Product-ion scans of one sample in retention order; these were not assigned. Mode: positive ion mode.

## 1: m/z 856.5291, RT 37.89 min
585.6598 : 1000
838.7050 : 892
708.6864 : 759
341.3641 : 478
797.6393 : 449
639.7047 : 444
720.8445 : 425
813.7027 : 410
671.7601 : 405
715.7009 : 354
738.6058 : 327
611.5842 : 242
184.0828 : 242
597.7365 : 205
820.7247 : 196
673.6934 : 172
769.7399 : 163
621.7043 : 162
668.5222 : 140
796.8311 : 137
613.6922 : 131
709.4676 : 112

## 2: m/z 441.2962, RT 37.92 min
424.2910 : 1000
423.3753 : 951
315.2067 : 880
383.2432 : 574
269.1037 : 390
432.4187 : 332
381.3943 : 327
283.1928 : 254
236.1452 : 239
301.1710 : 218
335.4061 : 217
321.2909 : 185
171.0375 : 164
287.1705 : 159
149.1025 : 141
253.1893 : 138
153.0907 : 119
405.4677 : 119
329.3060 : 108
399.4025 : 104
137.1382 : 95
348.2225 : 94

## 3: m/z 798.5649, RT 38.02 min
184.0246 : 1000
780.6456 : 772
739.6683 : 533
657.6210 : 333
738.8683 : 113
658.6353 : 109
615.7255 : 85
639.6408 : 59
392.4644 : 53
407.3365 : 36
755.7498 : 35
184.9379 : 27
530.3348 : 26
762.4993 : 24
618.7277 : 24
534.5476 : 21
754.9412 : 21
781.7176 : 21

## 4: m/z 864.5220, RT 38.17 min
439.3414 : 1000
184.0730 : 406
341.3051 : 267
681.5042 : 179
485.3406 : 86
395.3144 : 81
173.0812 : 75
97.1007 : 65
805.4929 : 62
155.0099 : 54
148.8652 : 48
777.4279 : 43
594.6491 : 40
480.2880 : 40
221.8835 : 38
332.0300 : 37
149.1711 : 35
639.7546 : 34
310.3090 : 34
167.0723 : 34
230.2205 : 31
218.0233 : 31

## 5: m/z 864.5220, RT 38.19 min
439.3920 : 1000
341.4052 : 427
698.5796 : 331
805.6301 : 292
846.6259 : 263
485.3641 : 249
580.5289 : 170
562.5767 : 146
626.4614 : 128
723.7162 : 103
706.5366 : 98
776.6783 : 83
557.4707 : 75
782.7322 : 72
821.7385 : 71
806.7000 : 68
395.3909 : 63
741.6526 : 60
804.7886 : 58
529.5065 : 55
679.7751 : 54
453.4220 : 52

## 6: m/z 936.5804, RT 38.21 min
918.7729 : 1000
876.7271 : 524
652.6783 : 489
791.7245 : 368
878.2229 : 298
816.7433 : 293
877.4940 : 257
817.8314 : 257
756.7471 : 240
835.7252 : 208
901.7604 : 200
663.8392 : 162
839.1499 : 161
724.5067 : 157
862.6833 : 156
593.4927 : 149
919.7730 : 147
642.4758 : 129
794.8776 : 129
852.7486 : 126
796.9850 : 123
895.8478 : 121

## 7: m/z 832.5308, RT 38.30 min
519.5072 : 1000
341.3032 : 866
642.5681 : 814
814.6367 : 651
691.5767 : 546
573.5144 : 375
531.5227 : 367
465.4767 : 341
654.5280 : 312
800.6367 : 300
773.5814 : 293
672.6436 : 278
453.4075 : 206
673.6349 : 194
547.4000 : 187
545.5173 : 179
796.7151 : 168
555.5020 : 167
697.5492 : 161
647.6177 : 139
660.5361 : 134
686.5596 : 127

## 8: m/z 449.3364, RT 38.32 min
431.4048 : 1000
432.4883 : 469
389.3791 : 325
413.4657 : 285
439.9781 : 255
419.6766 : 229
109.0687 : 194
405.4118 : 158
391.1556 : 158
229.0226 : 151
347.1888 : 138
223.2443 : 132
164.0512 : 124
141.1050 : 116
364.9570 : 108
333.3478 : 106
315.1073 : 105
433.1992 : 104
324.3405 : 100
264.8571 : 100
338.1533 : 93
137.1294 : 93

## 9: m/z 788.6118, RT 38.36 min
603.6107 : 1000
183.9481 : 633
647.6189 : 236
770.6423 : 220
729.6011 : 186
788.6086 : 44
730.6165 : 39
664.7086 : 24
745.3437 : 22

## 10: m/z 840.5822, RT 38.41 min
655.6970 : 1000
822.6147 : 832
781.5919 : 690
699.6586 : 205
804.7094 : 173
782.8173 : 152
808.7533 : 126
780.6384 : 111
681.6194 : 101
797.5468 : 88
392.3887 : 82
790.6615 : 78
752.5569 : 78
657.7767 : 76
572.4335 : 75
740.6240 : 67
654.6219 : 64
184.0729 : 60
806.7255 : 57
653.5799 : 52
823.6256 : 52
282.1627 : 51

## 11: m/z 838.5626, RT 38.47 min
184.0731 : 1000
655.4902 : 923
567.3999 : 234
146.9816 : 213
697.4924 : 193
691.3907 : 156
779.4919 : 131
637.4788 : 112
653.5488 : 110
341.3041 : 108
655.6147 : 108
609.4103 : 78
553.3855 : 76
795.4844 : 75
120.9664 : 70
164.0082 : 67
679.4860 : 62
579.3988 : 62
204.0396 : 50
806.4720 : 50
778.5056 : 50
304.0912 : 48

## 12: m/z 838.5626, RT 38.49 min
779.5932 : 1000
653.6177 : 849
820.6509 : 344
795.5543 : 237
669.5408 : 197
750.5601 : 195
761.5483 : 177
697.6447 : 165
655.6140 : 153
715.6606 : 112
778.6044 : 106
694.4528 : 95
652.7614 : 91
780.7736 : 74
806.7406 : 70
637.7088 : 61
720.5183 : 61
679.6704 : 59
585.5359 : 58
796.5272 : 53
802.6570 : 52
777.6620 : 48

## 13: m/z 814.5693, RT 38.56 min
629.6851 : 1000
673.6608 : 499
796.7772 : 429
755.6027 : 384
184.0312 : 187
655.6762 : 101
778.8145 : 70
341.4156 : 66
780.8531 : 56
770.7076 : 44
771.6964 : 39
782.6906 : 38
737.7022 : 37
716.7356 : 37
390.4172 : 37
613.6072 : 34
795.8363 : 32
519.6559 : 32
756.8166 : 32
753.6938 : 31
797.8167 : 28
631.7090 : 27

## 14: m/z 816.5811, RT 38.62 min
798.7014 : 1000
183.9982 : 375
675.7573 : 281
784.6412 : 224
782.8415 : 194
780.7980 : 138
631.6877 : 131
642.5803 : 116
341.3829 : 105
757.7001 : 104
764.8174 : 75
639.7065 : 71
716.6138 : 65
657.7427 : 63
519.5092 : 63
392.4377 : 44
674.9030 : 43
548.4825 : 39
739.7139 : 39
575.6565 : 39
773.7476 : 35
799.8502 : 34

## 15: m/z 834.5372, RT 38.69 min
649.6451 : 1000
816.6719 : 761
747.7211 : 618
521.4974 : 564
644.6794 : 434
520.5816 : 415
775.7346 : 377
693.7635 : 357
557.5130 : 265
519.5887 : 256
533.5295 : 254
643.6193 : 236
342.3951 : 217
341.3334 : 188
675.6542 : 183
798.6306 : 168
802.7324 : 161
575.6479 : 141
699.6920 : 141
184.0956 : 140
674.4446 : 140
661.5861 : 138

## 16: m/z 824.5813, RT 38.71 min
765.6578 : 1000
806.7079 : 893
641.6255 : 218
683.6783 : 147
184.0503 : 133
764.8125 : 129
748.5920 : 98
684.5943 : 52
781.5063 : 52
788.6385 : 48
665.7211 : 42
639.7448 : 35
730.0014 : 29
792.7479 : 23
572.5447 : 22
341.3445 : 22

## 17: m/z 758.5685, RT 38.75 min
184.0005 : 1000
740.7286 : 125
617.6133 : 108
699.6862 : 33
518.4632 : 32

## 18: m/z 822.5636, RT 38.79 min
184.0730 : 1000
639.4946 : 354
763.4871 : 173
822.5618 : 95
681.5055 : 43
146.9818 : 20

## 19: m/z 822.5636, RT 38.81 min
763.7046 : 1000
804.7026 : 215
184.0102 : 129
639.6805 : 114
681.6912 : 56
762.9407 : 54
779.6755 : 51
637.6929 : 31
761.6547 : 24
786.7842 : 21

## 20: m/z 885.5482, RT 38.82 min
341.3036 : 1000
285.2217 : 772
184.0732 : 723
341.2459 : 387
257.2273 : 284
267.2090 : 206
512.5121 : 201
131.0849 : 190
415.0127 : 184
236.2081 : 178
154.0421 : 177
297.6870 : 169
316.1136 : 167
543.0175 : 162
731.6766 : 152
102.9970 : 149
109.1172 : 147
675.0873 : 147

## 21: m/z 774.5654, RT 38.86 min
633.6511 : 1000
756.7029 : 689
184.0365 : 351
731.5937 : 53
634.6201 : 34
615.5027 : 33
185.0619 : 30
506.3294 : 26
715.7172 : 25
436.4642 : 24
757.6306 : 23
713.6232 : 22

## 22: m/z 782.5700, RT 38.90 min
184.0417 : 1000
723.6915 : 513
764.7151 : 347
641.6592 : 281
599.6691 : 132
542.4828 : 87
722.8574 : 75
514.3289 : 34
724.6148 : 26
623.7323 : 24

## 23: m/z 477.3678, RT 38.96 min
459.3882 : 1000
445.4911 : 592
341.4012 : 386
460.3814 : 367
449.5499 : 96
413.4445 : 93
419.3943 : 90
245.2748 : 78
468.7743 : 65
309.3199 : 56
431.8013 : 48
128.9402 : 44
379.2924 : 44
109.1353 : 40
418.2310 : 40
253.1618 : 39
149.0592 : 39
432.4845 : 39
307.2312 : 38
446.6956 : 37
435.2842 : 35
304.3518 : 32

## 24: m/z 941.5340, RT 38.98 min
923.7063 : 1000
681.6456 : 385
905.6621 : 330
907.7358 : 197
663.7280 : 175
721.4558 : 121
682.6445 : 120
906.9114 : 119
645.5980 : 108
531.4385 : 94
924.7852 : 77
282.9988 : 71
699.7382 : 70
692.5402 : 54
856.6785 : 46
779.7726 : 34
623.6104 : 33
761.6593 : 33
703.5455 : 29
641.5833 : 28
691.4346 : 25
503.4373 : 25

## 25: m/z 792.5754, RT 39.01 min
774.6904 : 1000
183.9989 : 344
758.6716 : 325
651.6955 : 118
607.6765 : 114
733.6533 : 61
664.5564 : 39
439.4266 : 28
756.6167 : 28
606.6545 : 25
605.7344 : 22
597.7957 : 21

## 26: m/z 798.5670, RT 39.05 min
780.6626 : 1000
184.0125 : 834
739.6184 : 618
657.6766 : 181
407.2545 : 94
392.4094 : 85
615.6327 : 70
781.5739 : 54
762.7032 : 51
639.6864 : 49
755.3372 : 45
740.6301 : 43
738.6001 : 31
680.5405 : 30
658.6178 : 30
185.1234 : 23
764.9052 : 22

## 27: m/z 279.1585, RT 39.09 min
205.0453 : 1000
167.1041 : 372
148.9928 : 251
261.2766 : 203
221.1957 : 45
157.2048 : 31
70.9506 : 23
237.2137 : 23

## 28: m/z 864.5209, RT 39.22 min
439.4979 : 1000
341.4188 : 413
805.6943 : 385
698.5603 : 302
846.7484 : 298
485.4662 : 296
580.5074 : 164
511.3717 : 130
562.5431 : 113
529.5115 : 107
776.7372 : 104
804.7760 : 100
626.6190 : 87
806.7407 : 81
706.4525 : 81
723.5989 : 80
461.3121 : 75
449.4353 : 72
832.8867 : 69
821.6406 : 65
766.9629 : 54
681.7510 : 52

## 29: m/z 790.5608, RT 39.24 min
605.7094 : 1000
772.7098 : 207
184.0158 : 180
649.6959 : 95
731.6393 : 86
756.7873 : 50
747.6804 : 36
604.7846 : 27
650.7267 : 21
771.9355 : 20

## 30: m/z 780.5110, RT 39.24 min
184.0731 : 1000
639.4980 : 256
597.4844 : 150
339.2890 : 91
721.4767 : 90
146.9817 : 72
557.4185 : 58
575.5024 : 34

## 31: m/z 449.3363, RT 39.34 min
431.5193 : 1000
432.5211 : 251
413.4356 : 173
389.2791 : 154
405.4758 : 105
439.9443 : 87
359.0287 : 72
351.2769 : 72
290.2585 : 72
391.1843 : 72
183.0310 : 68
394.3649 : 68
404.1352 : 64
308.1123 : 62
169.0186 : 52
325.2855 : 51
418.8834 : 50
433.2417 : 49
288.3547 : 45
229.1889 : 34
376.4468 : 33
388.2317 : 32

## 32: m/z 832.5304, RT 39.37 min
647.7145 : 1000
519.5984 : 898
814.6989 : 783
642.5358 : 606
341.4118 : 564
773.7397 : 543
691.7211 : 504
531.5558 : 401
654.5751 : 351
800.7814 : 337
184.0040 : 309
573.5114 : 271
672.6440 : 218
555.6101 : 212
491.5179 : 199
773.0702 : 160
686.6088 : 159
545.6685 : 157
392.4499 : 156
632.6007 : 144
479.4915 : 144
782.7186 : 135

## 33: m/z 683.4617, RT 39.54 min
665.5550 : 1000
666.6332 : 731
429.1660 : 680
624.8437 : 517
625.6873 : 491
521.7801 : 374
582.4611 : 368
502.6777 : 318
365.3918 : 284
455.8041 : 259
585.5817 : 228
575.4258 : 217
555.6937 : 217
393.4758 : 214
399.3085 : 208
265.2130 : 193
623.4543 : 186
314.8743 : 183
343.3777 : 183
221.1497 : 170
542.4604 : 168
640.6712 : 159

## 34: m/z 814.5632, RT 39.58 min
629.7605 : 1000
796.6475 : 380
755.6269 : 347
673.7520 : 189
184.0424 : 176
770.7772 : 173
778.7613 : 87
737.6760 : 84
797.7236 : 47
655.5834 : 45
782.7624 : 43
756.7427 : 43
654.5703 : 42
771.7090 : 42
780.7725 : 37
631.5645 : 35
628.3715 : 32
339.3680 : 31
754.6105 : 31
185.1678 : 30
341.3522 : 30
613.7266 : 27

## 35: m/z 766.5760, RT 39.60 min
625.5831 : 1000
183.9720 : 787
707.6627 : 325
748.6752 : 179
749.6379 : 100
642.6708 : 85
406.3286 : 78
624.6484 : 68
668.6870 : 60
526.3613 : 47
623.5861 : 28
706.7789 : 24
722.7101 : 23
706.0609 : 22
390.4651 : 21
494.3468 : 20

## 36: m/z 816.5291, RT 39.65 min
184.0731 : 1000
294.3154 : 401
392.2920 : 347
257.1898 : 146
255.1741 : 46
129.0545 : 43
312.3261 : 39
173.0807 : 38
185.0766 : 32
124.9995 : 27
391.2493 : 25
373.2374 : 20

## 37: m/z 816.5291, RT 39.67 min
392.3958 : 1000
798.7252 : 483
782.6890 : 222
294.2997 : 188
784.6589 : 162
764.6817 : 135
184.0330 : 121
757.6835 : 105
631.7249 : 93
546.5474 : 84
675.7321 : 79
626.5859 : 73
780.6967 : 63
255.2207 : 58
389.3410 : 50
644.5668 : 49
608.7036 : 48
742.6784 : 46
373.3795 : 40
341.3547 : 40
407.4050 : 36
296.1658 : 31

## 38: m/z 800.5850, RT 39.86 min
782.7216 : 1000
659.6580 : 205
184.0341 : 197
392.4530 : 107
764.6526 : 106
641.7286 : 86
781.8212 : 70
682.6335 : 70
741.5754 : 60
740.4605 : 33
185.0526 : 31
660.5655 : 27
757.7018 : 27
604.2665 : 21
615.7210 : 20

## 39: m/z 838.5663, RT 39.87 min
184.0730 : 1000
655.4893 : 152
146.9818 : 121
204.0396 : 95
120.9657 : 75
341.3063 : 73
567.3992 : 70
160.9973 : 65
164.0088 : 61
655.6156 : 50
125.0009 : 50
637.4795 : 38
504.6728 : 33
458.7499 : 32
784.7982 : 32
345.2046 : 31
568.3065 : 29
812.9230 : 28
388.3257 : 28
142.0509 : 27
376.8170 : 26
355.7852 : 25

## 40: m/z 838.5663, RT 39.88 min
653.7105 : 1000
779.7357 : 531
820.6934 : 250
795.6461 : 221
697.6989 : 175
778.7261 : 108
652.6979 : 78
715.7364 : 78
679.8071 : 73
655.7064 : 72
341.3582 : 70
750.6456 : 69
806.7010 : 64
761.7120 : 63
777.6589 : 59
802.7525 : 58
794.9042 : 56
780.8273 : 56
796.7642 : 49
821.7708 : 46
184.1071 : 46
654.6359 : 39

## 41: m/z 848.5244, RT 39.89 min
184.0730 : 1000
173.0806 : 543
392.2914 : 199
665.5107 : 183
294.3163 : 127
761.4689 : 124
219.0858 : 123
99.0438 : 79
201.0757 : 75
789.4926 : 49
707.5226 : 49
341.3070 : 45
777.9968 : 43
129.0544 : 35
284.0552 : 34
146.9816 : 34
265.2292 : 33
670.5645 : 32
394.2108 : 26
415.8275 : 26

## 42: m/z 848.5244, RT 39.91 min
392.3173 : 1000
789.6088 : 328
830.6516 : 307
682.5087 : 266
564.5657 : 151
761.5550 : 126
610.6158 : 89
294.3280 : 88
707.7593 : 76
546.4366 : 74
663.9224 : 52
831.6152 : 45
439.5165 : 45
219.0826 : 36
250.2409 : 35
264.1216 : 33
580.4087 : 33
341.4083 : 33
563.7112 : 33
665.7684 : 32
592.5495 : 29
654.4937 : 25

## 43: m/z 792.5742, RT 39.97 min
774.7002 : 1000
758.7261 : 440
184.0255 : 316
607.7024 : 96
651.6965 : 88
733.6171 : 48
650.6038 : 43
606.7361 : 24

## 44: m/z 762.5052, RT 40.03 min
744.6427 : 1000
184.0471 : 623
494.3120 : 568
399.3787 : 520
621.7008 : 348
662.4993 : 253
577.6797 : 200
476.3306 : 190
664.7474 : 114
581.6215 : 109
185.0914 : 107
745.6965 : 104
638.6188 : 95
734.7179 : 86
364.4068 : 83
704.6944 : 78
404.4148 : 78
522.4463 : 77
718.8198 : 66
313.3777 : 61
496.3607 : 58
639.7382 : 57

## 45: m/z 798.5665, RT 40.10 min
183.9702 : 1000
780.6420 : 951
739.5660 : 423
657.5883 : 349
615.5857 : 103
639.5753 : 95
392.3072 : 76
738.5753 : 62
781.6122 : 55
407.3453 : 52
389.2156 : 51
762.6814 : 41
754.6642 : 40
578.3848 : 39
737.5688 : 31
740.7553 : 31
613.6959 : 30
522.4212 : 30
530.3071 : 29
516.2967 : 29
480.5439 : 27
341.3711 : 27

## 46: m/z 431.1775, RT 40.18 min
125.1157 : 1000
413.4262 : 936
320.9469 : 738
307.2172 : 682
289.1981 : 504
373.1504 : 380
273.2079 : 316
291.3057 : 277
167.0363 : 266
372.2799 : 265
371.4020 : 263
414.3447 : 243
343.1031 : 177
404.0104 : 166
319.0471 : 156
293.2335 : 144
341.2269 : 131
259.2668 : 130
275.2297 : 119
361.2865 : 119
195.1962 : 116
201.2054 : 115

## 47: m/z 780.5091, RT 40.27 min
721.5306 : 1000
639.5964 : 658
762.6829 : 285
597.5399 : 193
183.9917 : 138
389.2646 : 64
392.3810 : 60
722.5082 : 56
557.5814 : 42
746.5936 : 33
391.1891 : 29
682.7892 : 23
737.5962 : 21

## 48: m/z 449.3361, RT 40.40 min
430.8203 : 1000
379.4231 : 699
383.4306 : 455
273.2627 : 410
211.2531 : 366
349.1409 : 337
441.1500 : 330
396.2654 : 307
295.3018 : 274
200.0729 : 272
191.0678 : 270
419.8921 : 263
407.3945 : 240
415.4295 : 229
389.4484 : 224
361.4352 : 219
433.2724 : 214
392.4546 : 212
289.2028 : 208
219.1258 : 205
250.1966 : 198
339.3612 : 194

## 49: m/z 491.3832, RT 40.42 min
482.7187 : 1000
270.2227 : 610
433.4877 : 584
431.4581 : 423
472.8831 : 362
456.5131 : 266
349.1237 : 255
309.2267 : 230
281.2062 : 188
337.2429 : 167
301.3590 : 153
371.2811 : 151
449.2843 : 146
463.4706 : 143
279.3039 : 141
389.3892 : 135
313.1844 : 133
474.6574 : 127
455.0623 : 112
287.3489 : 112
392.3556 : 102
181.0926 : 94

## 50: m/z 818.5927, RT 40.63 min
800.7465 : 1000
784.7841 : 461
184.0390 : 307
633.7306 : 254
759.5932 : 193
775.6243 : 100
646.7652 : 92
623.8220 : 55
678.8266 : 54
677.7172 : 53
801.6284 : 47
718.6829 : 44
799.8209 : 42
676.6402 : 39
782.8558 : 36
760.6767 : 35
466.3660 : 26
702.7277 : 24
341.4021 : 23
571.5133 : 23
682.5183 : 20

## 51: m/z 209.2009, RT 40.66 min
191.1376 : 1000
149.0495 : 430
82.9938 : 92
150.1736 : 53
123.1023 : 52
168.0520 : 51
178.1873 : 51
99.0334 : 33

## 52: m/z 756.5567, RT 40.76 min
184.0700 : 1000
615.7266 : 847
697.5728 : 606
738.7755 : 271
516.5173 : 164
573.6236 : 106
713.6385 : 84
698.5572 : 51
518.3970 : 47
438.5308 : 39
364.3937 : 37
613.5018 : 33
720.7718 : 33
480.4115 : 32
739.6880 : 30
634.6470 : 27
656.7266 : 26
536.5035 : 26
493.4974 : 24
668.6818 : 24
696.0226 : 22
658.5485 : 21

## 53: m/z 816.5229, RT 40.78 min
798.6754 : 1000
184.0122 : 775
392.3985 : 579
757.6348 : 457
631.7344 : 336
675.6910 : 226
764.5897 : 208
782.7184 : 206
784.6581 : 202
684.6006 : 166
185.0981 : 117
780.7191 : 111
799.7286 : 102
575.6508 : 97
629.6495 : 70
668.7695 : 69
718.6707 : 60
389.2463 : 60
590.5077 : 59
755.6959 : 58
756.8434 : 57
640.6810 : 56

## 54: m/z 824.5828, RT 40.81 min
806.6519 : 1000
765.6113 : 958
184.0058 : 205
683.6373 : 158
641.6226 : 148
764.7042 : 114
781.1939 : 94
665.6713 : 74
639.6144 : 71
763.7407 : 65
701.5452 : 58
792.7184 : 43
788.7281 : 43
736.6479 : 38
433.4315 : 37
781.8548 : 36
558.4493 : 32
544.4294 : 30
684.6844 : 28
676.6135 : 23
247.1058 : 22
511.6511 : 22

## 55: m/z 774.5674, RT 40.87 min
184.0090 : 1000
756.7255 : 667
740.8098 : 215
633.7384 : 173
534.4712 : 81
738.7209 : 78
414.3762 : 46
545.5214 : 40
713.6850 : 36
516.4334 : 36
563.4906 : 35
339.3211 : 33
757.8896 : 32
184.8662 : 32
634.7639 : 32
731.7196 : 31
496.5193 : 27
676.6613 : 23
517.9683 : 22
650.6855 : 21
411.1694 : 21

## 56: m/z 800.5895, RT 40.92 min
782.6917 : 1000
184.0369 : 403
682.6519 : 356
659.6103 : 275
741.6686 : 146
764.7567 : 101
766.6537 : 56
641.7847 : 55
700.6031 : 52
740.7717 : 44
392.3709 : 34
739.6630 : 34
757.6899 : 33
783.6658 : 32
516.4276 : 26
522.6471 : 26
617.7450 : 25
642.6263 : 24
341.4126 : 23
185.0588 : 22
534.4966 : 21
615.7336 : 21

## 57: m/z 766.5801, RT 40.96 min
184.0328 : 1000
625.6842 : 853
707.6894 : 340
748.6337 : 185
406.4516 : 94
526.5450 : 94
749.7955 : 93
480.5137 : 79
624.7407 : 68
643.5991 : 49
734.7477 : 40
184.9486 : 39
668.7372 : 35
679.0858 : 32
584.1534 : 30
734.1256 : 29
551.9164 : 28
623.7080 : 28
745.0171 : 27
515.0763 : 24
642.5674 : 23
723.8635 : 23

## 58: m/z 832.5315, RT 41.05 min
184.0730 : 1000
283.0182 : 214
649.5151 : 139
550.4917 : 56
284.0208 : 55
341.3016 : 39
745.4763 : 35
146.9810 : 29
185.0764 : 27
816.5443 : 20

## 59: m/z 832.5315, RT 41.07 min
773.6611 : 1000
647.6403 : 675
814.6193 : 601
580.4948 : 335
465.4308 : 300
800.6793 : 249
282.9820 : 228
341.3659 : 225
782.4927 : 190
184.0775 : 189
453.4688 : 182
745.6686 : 170
585.5396 : 154
649.6052 : 149
789.7467 : 130
519.4334 : 119
691.6177 : 113
655.7235 : 108
673.5519 : 102
645.7133 : 99
550.3138 : 93
670.7215 : 93

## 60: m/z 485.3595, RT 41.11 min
425.4679 : 1000
426.9511 : 893
315.3277 : 646
163.1633 : 593
477.0749 : 573
438.4406 : 506
429.2805 : 477
353.4213 : 466
457.5142 : 449
179.1668 : 404
441.7609 : 354
159.1216 : 346
466.3762 : 337
189.2255 : 309
402.4965 : 279
331.4080 : 258
291.2600 : 256
270.1517 : 244
394.7093 : 240
411.4204 : 235
398.4199 : 214
329.3137 : 209

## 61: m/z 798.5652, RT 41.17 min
780.7098 : 1000
739.6497 : 906
184.0134 : 564
657.6736 : 207
407.3366 : 126
392.4471 : 122
762.6685 : 107
558.5063 : 103
615.7051 : 97
740.6617 : 68
738.9955 : 64
639.6251 : 58
578.6274 : 54
618.6316 : 48
764.7990 : 40
781.7590 : 36
389.3803 : 32
755.6827 : 28
754.7726 : 26
542.5081 : 26
698.7423 : 22
540.5078 : 20

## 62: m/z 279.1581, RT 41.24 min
204.9739 : 1000
166.9470 : 307
148.9485 : 227
261.2278 : 96
123.0702 : 85
243.3046 : 62
113.1402 : 49
57.0542 : 32
215.2024 : 31
262.1825 : 30
138.9959 : 26

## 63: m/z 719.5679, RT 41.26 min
184.0221 : 1000
701.7319 : 808
463.4057 : 110
702.6495 : 96
621.6917 : 89
578.7290 : 59
596.7712 : 27
700.7395 : 25
661.6184 : 23
595.6796 : 22
166.0251 : 22
464.4138 : 21
478.4199 : 20

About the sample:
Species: Papio anubis
Acquired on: LTQ Orbitrap Velos (Thermo Scientific)
Sample: material: fetal cardiac tissue
Study: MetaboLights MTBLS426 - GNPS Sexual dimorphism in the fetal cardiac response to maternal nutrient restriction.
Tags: Papio anubis
MassIVE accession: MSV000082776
